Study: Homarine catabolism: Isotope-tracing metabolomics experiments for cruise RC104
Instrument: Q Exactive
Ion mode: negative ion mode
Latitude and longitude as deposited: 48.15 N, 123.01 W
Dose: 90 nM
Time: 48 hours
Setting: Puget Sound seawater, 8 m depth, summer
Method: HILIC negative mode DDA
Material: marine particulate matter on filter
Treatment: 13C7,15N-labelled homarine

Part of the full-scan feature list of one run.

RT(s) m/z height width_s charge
1033 94.040 2.0e4 25 -
1033 205.073 1.9e4 21 -
1033 99.055 1.9e4 21 -
1033 143.035 1.7e4 9 -
1033 183.067 1.7e4 36 -
1033 199.169 1.7e4 58 -
1033 196.062 1.7e4 27 -
1033 141.029 1.6e4 19 -
1033 137.054 1.5e4 24 -
1033 127.014 1.5e4 18 -
1033 135.038 1.4e4 18 -
1033 72.992 1.4e4 22 -
1034 119.024 4.3e4 27 -
1034 96.976 4.2e4 292 -
1034 126.030 2.1e4 33 -
1034 176.046 1.9e4 39 -
1034 204.088 1.3e4 15 -
1035 214.081 1.2e5 13 -
1035 112.936 3.4e4 30 -
1035 147.030 2.1e4 24 -
1035 193.072 2.0e4 44 -
1035 242.904 1.7e4 92 -
1035 217.072 1.6e4 11 -
1037 133.059 2.9e4 27 -
1037 135.030 2.7e4 22 -
1037 61.002 2.7e4 16 -
1037 92.032 1.7e4 73 -
1037 147.055 1.4e4 23 -
1038 61.115 7.1e4 14 -
1038 293.176 1.5e4 27 -
1038 76.997 1.4e4 34 -
1039 151.050 2.2e4 27 -
1039 84.027 1.9e4 28 -
1039 228.088 1.9e4 52 -
1039 180.077 1.7e4 31 -
1041 61.036 3.2e4 38 -
1041 194.905 1.7e4 8 -
1041 176.082 1.3e4 29 -
1043 158.046 2.3e4 48 -
1043 118.003 1.6e4 15 -
1044 131.035 9.0e4 9 -
1044 93.008 7.8e4 9 -
1044 61.018 6.0e4 6 -
1044 212.018 3.3e4 29 -
1044 161.082 2.1e4 9 -
1045 61.017 4.9e4 13 -
1045 212.237 1.9e4 37 -
1045 274.915 1.5e4 15 -
1047 141.000 6.8e4 5 -
1047 157.011 1.5e4 25 -
1049 129.054 1.7e4 22 -
1051 61.001 1.2e5 10 -
1051 212.131 3.2e4 27 -
1052 131.035 7.2e4 9 -
1052 151.061 1.5e4 8 -
1053 61.115 6.7e4 6 -
1054 194.930 6.0e4 19 -
1054 211.279 4.2e4 39 -
1054 203.928 1.5e4 13 -
1056 61.000 9.1e4 13 -
1057 132.867 1.7e4 26 -
1058 150.958 3.2e4 120 -
1060 131.035 6.6e4 5 -
1060 116.019 1.4e4 34 -
1063 121.028 3.0e4 15 -
1065 131.035 8.5e4 13 -
1066 61.015 2.8e4 14 -
1066 245.913 2.3e4 14 -
1066 314.881 1.7e4 53 -
1068 125.899 1.7e4 40 -
1068 158.071 1.4e4 5 -
1068 211.066 1.3e4 7 -
1069 61.000 8.2e4 9 -
1069 141.000 6.6e4 76 -
1069 200.093 1.4e4 10 -
1070 105.935 1.6e4 58 -
1070 61.006 1.4e4 12 -
1070 210.077 1.3e4 9 -
1072 212.874 4.8e4 61 -
1072 228.088 1.7e4 10 -
1072 235.121 1.7e4 21 -
1073 193.072 1.8e4 13 -
1073 203.093 1.5e4 23 -
1073 125.899 1.5e4 14 -
1073 115.014 1.5e4 26 -
1073 216.896 1.4e4 19 -
1074 61.017 3.7e4 15 -
1074 156.938 2.1e4 12 -
1074 117.091 1.7e4 10 -
1077 61.001 1.2e5 10 -
1077 61.003 1.6e4 64 -
1081 61.000 7.6e4 5 -
1081 131.035 7.2e4 7 -
1081 194.930 5.7e4 27 -
1081 61.017 5.2e4 7 -
1081 138.936 2.2e4 17 -
1081 177.932 1.3e4 13 -
1082 151.061 1.6e4 22 -
1084 149.962 3.7e4 47 -
1084 61.026 1.9e4 83 -
1086 61.115 7.2e4 23 -
1086 270.065 1.8e4 41 -
1086 293.176 1.7e4 24 -
1086 322.918 1.3e4 14 -
1087 284.267 1.5e4 40 -
1087 143.070 1.3e4 38 -
1090 61.000 1.2e5 11 -
1090 274.909 1.5e4 6 -
1091 157.010 1.5e4 13 -
1093 61.017 3.8e4 6 -
1093 211.912 2.7e4 30 -
1093 212.019 2.1e4 9 -
1093 104.024 1.8e4 4 -
1093 222.914 1.5e4 47 -
1093 107.037 1.5e4 10 -
1093 141.029 1.3e4 14 -
1094 61.017 6.3e4 6 -
1094 212.236 1.8e4 30 -
1097 122.966 1.8e4 26 -
1097 134.864 1.6e4 52 -
1099 308.891 1.4e4 35 -
1100 61.017 4.5e4 5 -
1100 121.028 2.8e4 13 -
1100 241.923 1.9e4 57 -
1101 61.001 8.0e4 12 -
1101 138.936 1.7e4 23 -
1102 208.949 2.8e4 92 -
1102 212.133 2.4e4 8 -
1102 164.082 1.7e4 16 -
1102 199.169 1.6e4 63 -
1102 96.983 1.3e4 14 -
1104 86.023 9.4e4 69 -
1104 111.019 7.1e4 8 -
1104 66.008 7.1e4 8 -
1104 166.061 4.3e4 15 -
1104 164.045 4.3e4 9 -
1104 76.987 3.7e4 8 -
1104 104.024 3.3e4 8 -
1104 127.050 3.2e4 17 -
1104 94.003 2.8e4 26 -
1104 84.019 2.7e4 10 -
1104 67.029 2.4e4 40 -
1104 135.066 2.0e4 20 -
1104 203.057 1.7e4 19 -
1104 79.029 1.6e4 9 -
1104 61.020 1.5e4 30 -
1104 151.070 1.3e4 14 -
1105 61.115 8.4e4 16 -
1105 65.997 5.0e4 10 -
1105 155.999 2.0e4 60 -
1105 76.003 1.9e4 13 -
1105 115.050 1.7e4 9 -
1105 125.899 1.3e4 26 -
1106 135.030 2.8e4 13 -
1106 188.057 2.2e4 16 -
1106 141.029 2.0e4 21 -
1106 185.082 1.8e4 16 -
1106 204.088 1.8e4 13 -
1106 265.910 1.5e4 9 -
1108 90.008 6.1e4 20 -
1108 158.046 2.2e4 21 -
1108 193.072 2.2e4 19 -
1108 97.003 1.9e4 21 -
1108 93.044 1.5e4 11 -
1108 99.055 1.5e4 24 -
1108 108.044 1.4e4 22 -
1108 164.065 1.3e4 12 -
1109 206.162 1.5e4 29 -
1109 136.978 1.4e4 33 -
1110 253.902 2.1e4 11 -
1110 132.867 1.5e4 71 -
1110 157.010 1.4e4 11 -
1110 165.018 1.4e4 68 -
1112 96.008 4.1e4 7 -
1112 94.028 4.0e4 13 -
1112 190.073 3.1e4 17 -
1112 216.088 3.1e4 17 -
1112 228.088 2.3e4 13 -
1112 61.016 2.2e4 12 -
1112 151.061 2.0e4 22 -
1112 179.056 2.0e4 20 -
1112 176.057 1.9e4 14 -
1112 174.078 1.8e4 13 -
1112 176.046 1.7e4 16 -
1112 115.014 1.6e4 18 -
1112 117.091 1.6e4 17 -
1113 110.035 1.2e5 7 -
1113 157.051 1.1e5 5 -
1113 159.067 1.1e5 7 -
1113 121.039 1.1e5 7 -
1113 147.066 9.9e4 5 -
1113 162.066 9.7e4 5 -
1113 93.008 9.1e4 5 -
1113 175.062 8.2e4 5 -
1113 149.046 8.1e4 5 -
1113 189.077 7.7e4 5 -
1113 137.034 7.7e4 5 -
1113 133.040 6.9e4 5 -
1113 119.024 6.3e4 5 -
1113 186.078 6.1e4 7 -
1113 146.071 6.1e4 5 -
1113 187.062 5.5e4 5 -
1113 177.077 5.5e4 5 -
1113 160.051 5.4e4 7 -
1113 173.046 5.2e4 5 -
1113 144.056 5.1e4 5 -
1113 152.045 4.6e4 16 -
1113 161.046 4.6e4 7 -
1113 116.024 4.6e4 5 -
1113 202.073 4.6e4 15 -
1113 139.050 4.5e4 5 -
1113 110.043 4.4e4 5 -
1113 146.035 4.3e4 15 -
1113 172.062 4.2e4 16 -
1113 108.055 3.9e4 15 -
1113 178.061 3.9e4 7 -
1113 123.019 3.8e4 15 -
1113 198.078 3.8e4 15 -
1113 173.082 3.6e4 15 -
1113 135.055 3.5e4 7 -
1113 201.077 3.1e4 16 -
1113 174.066 3.0e4 15 -
1113 165.077 2.9e4 15 -
1113 161.082 2.8e4 7 -
1113 112.039 2.7e4 7 -
1113 142.040 2.7e4 17 -
1113 147.030 2.3e4 26 -
1113 162.078 2.3e4 8 -
1113 203.093 2.2e4 17 -
1113 135.019 2.0e4 21 -
1113 176.082 2.0e4 9 -
1113 158.035 2.0e4 19 -
1113 117.044 2.0e4 17 -
1113 141.066 1.9e4 12 -
1113 159.030 1.9e4 13 -
1113 191.093 1.8e4 30 -
1113 129.029 1.7e4 23 -
1113 92.013 1.6e4 12 -
1113 115.029 1.6e4 12 -
1113 245.913 1.5e4 6 -
1113 85.039 1.4e4 22 -
1113 200.093 1.4e4 31 -
1113 158.071 1.3e4 29 -
1113 106.048 1.3e4 20 -
1116 145.097 1.7e4 49 -
1117 157.011 1.5e4 10 -
1117 138.936 1.3e4 10 -
1118 145.051 1.2e5 5 -
1119 212.025 1.7e4 124 -
1119 322.918 1.5e4 12 -
1119 356.894 1.3e4 34 -
1119 92.974 1.3e4 19 -
1119 265.910 1.3e4 18 -
1119 220.916 1.3e4 9 -
1121 131.035 7.5e4 24 -
1121 298.903 1.4e4 34 -
1123 61.016 4.5e4 9 -
1126 204.088 1.9e4 10 -
1128 174.973 3.1e4 57 -
1129 61.002 2.4e4 43 -
1129 172.969 1.5e4 36 -
1131 121.028 3.2e4 30 -
1131 271.900 1.6e4 23 -
1131 134.985 1.4e4 18 -
1131 248.965 1.3e4 71 -
1132 61.115 8.4e4 22 -
1132 211.278 4.8e4 8 -
1133 61.017 3.7e4 13 -
1133 211.912 1.8e4 26 -
1133 158.046 1.5e4 14 -
1137 61.036 4.1e4 17 -
1137 61.115 2.7e4 18 -
1137 274.909 2.1e4 39 -
1137 212.362 1.3e4 10 -
1139 61.000 1.1e5 9 -
1139 61.016 4.3e4 16 -
1139 200.953 1.4e4 60 -
1139 212.237 1.4e4 28 -
1140 194.930 3.5e4 25 -
1141 214.933 3.1e4 73 -
1141 273.925 1.6e4 37 -
1143 84.019 2.8e4 11 -
1143 212.019 2.7e4 39 -
1143 157.011 1.5e4 11 -
1144 61.017 3.9e4 9 -
1144 212.132 3.1e4 8 -
1144 156.056 1.8e4 17 -
1144 131.081 1.6e4 42 -
1144 263.912 1.5e4 22 -
1144 200.057 1.3e4 11 -
1145 61.001 1.1e5 9 -
1145 96.008 4.2e4 13 -
1145 92.966 1.5e4 46 -
1147 173.082 3.2e4 9 -
1147 190.918 2.3e4 16 -
1147 193.072 2.3e4 8 -
1147 183.067 1.7e4 20 -
1147 230.104 1.6e4 12 -
1147 176.082 1.5e4 8 -
1147 176.046 1.5e4 16 -
1147 112.050 1.3e4 7 -
1148 166.061 2.6e4 38 -
1148 147.030 1.8e4 23 -
1148 149.035 1.6e4 13 -
1148 212.027 1.5e4 12 -
1148 159.030 1.3e4 30 -
1149 340.916 1.4e4 20 -
1151 61.115 7.9e4 9 -
1151 211.279 4.5e4 12 -
1151 261.913 1.6e4 36 2
1151 118.003 1.5e4 85 -
1151 71.012 1.4e4 11 -
1152 193.972 1.6e4 43 -
1153 212.055 8.5e4 19 -
1153 157.010 1.6e4 36 -
1153 61.992 1.4e4 8 -
1153 242.921 1.3e4 13 -
1154 121.028 2.8e4 15 -
1154 241.923 2.5e4 13 -
1157 61.017 7.8e4 8 -
1157 212.236 1.9e4 24 -
1159 253.902 2.0e4 36 -
1159 98.948 1.9e4 90 -
1159 61.004 1.3e4 22 -
1160 212.094 8.9e4 12 -
1160 179.057 2.4e4 12 -
1160 314.881 2.1e4 53 -
1160 220.944 1.9e4 15 -
1161 141.000 6.9e4 101 -
1161 232.924 2.2e4 51 -
1161 265.910 1.8e4 21 -
1162 263.911 2.2e4 9 -
1162 116.019 1.7e4 22 -
1163 212.131 4.0e4 49 -
1163 274.922 1.6e4 70 -
1163 322.918 1.5e4 51 -
1163 167.056 1.4e4 38 -
1163 203.093 1.3e4 9 -
1165 66.008 9.3e4 12 -
1165 65.997 6.9e4 14 -
1165 214.933 3.6e4 61 -
1165 61.036 2.6e4 26 -
1165 116.034 2.0e4 23 -
1165 97.003 1.8e4 9 -
1165 115.014 1.4e4 48 -
1165 217.072 1.3e4 9 -
1166 61.998 3.2e4 10 -
1166 61.003 1.5e4 35 -
1166 99.055 1.4e4 26 -
1168 61.115 7.8e4 12 -
1168 76.987 3.9e4 18 -
1168 212.017 3.8e4 46 -
1168 67.029 3.7e4 11 -
1168 121.028 3.6e4 8 -
1168 298.903 1.7e4 7 -
1168 212.123 1.7e4 91 -
1168 79.029 1.6e4 26 -
1168 295.887 1.3e4 10 -
1168 155.045 1.3e4 9 -
1169 173.103 5.6e4 50 -
1169 211.279 4.5e4 13 -
1169 316.901 1.6e4 16 -
1171 199.169 1.3e4 21 -
1173 200.057 2.2e4 36 -
1173 94.993 1.4e4 10 -
1173 184.007 1.4e4 12 -
1174 207.952 3.3e4 132 -
1174 61.998 3.0e4 39 -
1174 257.921 1.8e4 17 -
1174 264.943 1.7e4 27 -
1174 252.921 1.3e4 9 -
1175 61.026 2.0e4 84 -
1176 61.115 8.1e4 8 -
1176 241.923 1.7e4 27 -
1176 117.044 1.6e4 10 -
1176 126.018 1.4e4 10 -
1176 292.913 1.3e4 12 -
1178 304.920 1.4e4 13 -
1179 90.008 1.0e5 6 -
1179 66.008 7.2e4 9 -
1179 187.062 5.9e4 7 -
1179 173.046 4.8e4 8 -
1179 89.013 4.2e4 6 -
1179 198.078 4.0e4 9 -
1179 216.088 3.8e4 14 -
1179 184.062 3.2e4 28 -
1179 160.062 3.2e4 7 -
1179 107.037 3.1e4 8 -
1179 193.072 2.9e4 8 -
1179 165.077 2.8e4 22 -
1179 94.040 2.3e4 9 -
1179 210.078 2.3e4 8 -
1179 118.003 2.1e4 9 -
1179 122.071 2.0e4 11 -
1179 203.928 2.0e4 14 -
1179 162.077 2.0e4 26 -
1179 159.030 2.0e4 20 -
1179 167.056 1.9e4 7 -
1179 149.035 1.9e4 23 -
1179 85.003 1.6e4 16 -
